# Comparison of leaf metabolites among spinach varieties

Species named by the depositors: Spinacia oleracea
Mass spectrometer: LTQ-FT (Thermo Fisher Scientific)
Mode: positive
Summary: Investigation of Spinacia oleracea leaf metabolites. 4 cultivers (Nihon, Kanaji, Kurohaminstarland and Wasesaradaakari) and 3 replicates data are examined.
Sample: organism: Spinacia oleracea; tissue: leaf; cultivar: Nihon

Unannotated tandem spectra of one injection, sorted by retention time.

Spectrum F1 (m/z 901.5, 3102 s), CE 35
mz,intensity
623.1,100
605.2,46
591.3,43
873.5,27
623.9,17
535.3,13
563.4,11
857.8,7
579.0,6
770.8,6
536.2,6
547.3,5
711.1,5
782.6,5
856.4,4
482.6,4
653.3,4
546.6,4
633.2,4
883.3,4
773.6,4
621.2,4

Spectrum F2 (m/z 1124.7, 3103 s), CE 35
mz,intensity
1066.6,100
1106.7,23
1065.8,14
995.6,7
1096.6,4
1038.6,4
1105.9,3
864.6,2

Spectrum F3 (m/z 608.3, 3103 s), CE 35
mz,intensity
547.2,100
548.3,99
549.3,8
395.2,7
396.3,7
576.2,6
575.2,6
579.4,4
448.2,3
580.4,3

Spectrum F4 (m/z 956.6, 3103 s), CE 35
mz,intensity
563.5,100
910.3,60
464.2,53
387.2,46
911.9,34
799.4,32
938.3,24
696.1,23
609.1,23
884.1,16

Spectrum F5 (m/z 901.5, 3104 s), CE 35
mz,intensity
623.2,100
883.2,42
605.2,38
591.3,28
873.7,22
563.2,17
622.1,15
604.3,10
553.5,9
586.6,8
840.7,7
742.5,5
833.1,5
865.9,5
519.2,5
769.5,5
841.4,3
592.7,3
551.4,3
533.5,3
787.5,2
749.5,2

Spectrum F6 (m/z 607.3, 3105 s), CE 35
mz,intensity
547.3,100
548.3,15
395.2,10
575.3,6
473.2,3
579.3,2

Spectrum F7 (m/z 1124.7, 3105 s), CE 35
mz,intensity
1066.6,100
1106.6,25
1065.6,8
995.6,6
1096.5,4
1038.7,3

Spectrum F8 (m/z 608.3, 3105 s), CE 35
mz,intensity
547.3,100
548.3,62
395.2,9
575.2,6
396.3,5
549.3,4
576.2,4
579.3,2

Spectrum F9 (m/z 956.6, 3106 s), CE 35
mz,intensity
615.6,100
715.6,82
634.8,77
330.3,71
825.6,69
678.6,63
924.8,53
639.4,40
517.4,18
843.7,15

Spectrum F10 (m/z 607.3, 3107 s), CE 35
mz,intensity
547.2,100
548.3,14
395.3,11
575.3,5
579.3,3

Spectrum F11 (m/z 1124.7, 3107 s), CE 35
mz,intensity
1066.6,100
1106.6,25
995.6,7
1038.5,5
1096.7,3
864.5,2

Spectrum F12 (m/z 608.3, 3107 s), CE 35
mz,intensity
548.3,100
547.3,95
549.3,8
396.2,8
395.2,7
576.2,7
575.2,6
448.2,4
580.3,3
579.3,3

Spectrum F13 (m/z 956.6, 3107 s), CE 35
mz,intensity
291.1,100
851.6,98
527.4,91
635.1,90
868.7,87
373.1,56
817.0,51
358.4,48
939.3,43
634.3,42
827.2,35
910.9,24
700.0,23

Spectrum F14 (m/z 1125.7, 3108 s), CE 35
mz,intensity
1067.6,100
1107.6,25
1066.6,16
996.6,6
1097.5,4
1039.6,3

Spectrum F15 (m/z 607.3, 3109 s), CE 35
mz,intensity
547.2,100
548.2,13
395.2,12
575.2,5
579.3,3

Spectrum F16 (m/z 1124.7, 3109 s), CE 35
mz,intensity
1066.5,100
1106.6,26
995.7,7
1038.5,4
1096.6,4
1067.6,2
864.4,2

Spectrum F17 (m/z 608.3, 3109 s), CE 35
mz,intensity
547.3,100
548.3,83
395.2,8
575.3,7
549.3,6
396.3,6
576.3,5
579.3,3
448.2,2

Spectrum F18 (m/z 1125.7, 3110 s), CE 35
mz,intensity
1067.7,100
1107.6,30
1066.9,14
996.6,7
1097.7,4
1039.7,3
1063.5,2

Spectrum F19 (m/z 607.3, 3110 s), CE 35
mz,intensity
547.3,100
548.3,14
395.2,12
575.2,6
579.3,3

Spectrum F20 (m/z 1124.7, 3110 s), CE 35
mz,intensity
1066.6,100
1106.6,26
995.7,5
1096.7,4
1038.6,4
995.0,2

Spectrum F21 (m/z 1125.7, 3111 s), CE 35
mz,intensity
1067.6,100
1107.6,29
1066.9,20
996.6,7
1066.0,4
1097.7,4
1039.7,3
865.5,2

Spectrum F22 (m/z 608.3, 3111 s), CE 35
mz,intensity
547.3,100
548.3,80
395.3,11
549.3,7
575.2,7
396.3,7
576.3,4
579.3,4
448.3,3
580.4,3

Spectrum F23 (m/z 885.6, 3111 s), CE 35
mz,intensity
607.2,100
547.3,56
857.6,19
579.4,6
575.4,3

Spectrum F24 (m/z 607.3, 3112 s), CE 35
mz,intensity
547.3,100
548.4,15
395.2,12
575.2,6
579.4,3
473.4,2

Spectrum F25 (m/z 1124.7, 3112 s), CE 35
mz,intensity
1066.6,100
1106.6,26
1065.7,10
995.6,7
1096.6,4
1038.6,3

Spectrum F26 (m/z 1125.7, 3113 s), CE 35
mz,intensity
1067.7,100
1066.8,66
1107.7,29
1106.7,12
1066.0,10
996.6,8
995.5,6
1039.7,4
1097.6,4
1038.8,2
1063.8,2
1096.5,2

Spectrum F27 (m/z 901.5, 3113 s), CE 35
mz,intensity
623.3,100
591.3,36
605.2,27
873.6,14
622.1,14
579.5,9
883.4,8
554.3,8
562.5,7
536.3,5
819.3,5
573.3,5
855.5,4
857.5,3
681.8,3
753.7,3
501.5,3
547.3,2

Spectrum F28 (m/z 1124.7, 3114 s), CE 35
mz,intensity
1066.6,100
1106.7,25
1065.8,17
995.6,7
1038.5,4
1106.0,4
1096.7,4
864.6,2
994.8,2

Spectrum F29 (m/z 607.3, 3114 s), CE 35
mz,intensity
547.2,100
395.2,18
548.3,12
575.3,6
579.2,2

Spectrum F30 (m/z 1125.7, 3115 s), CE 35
mz,intensity
1067.6,100
1107.6,25
1066.6,23
996.6,7
1106.8,5
1097.7,4
1039.6,4
995.7,2
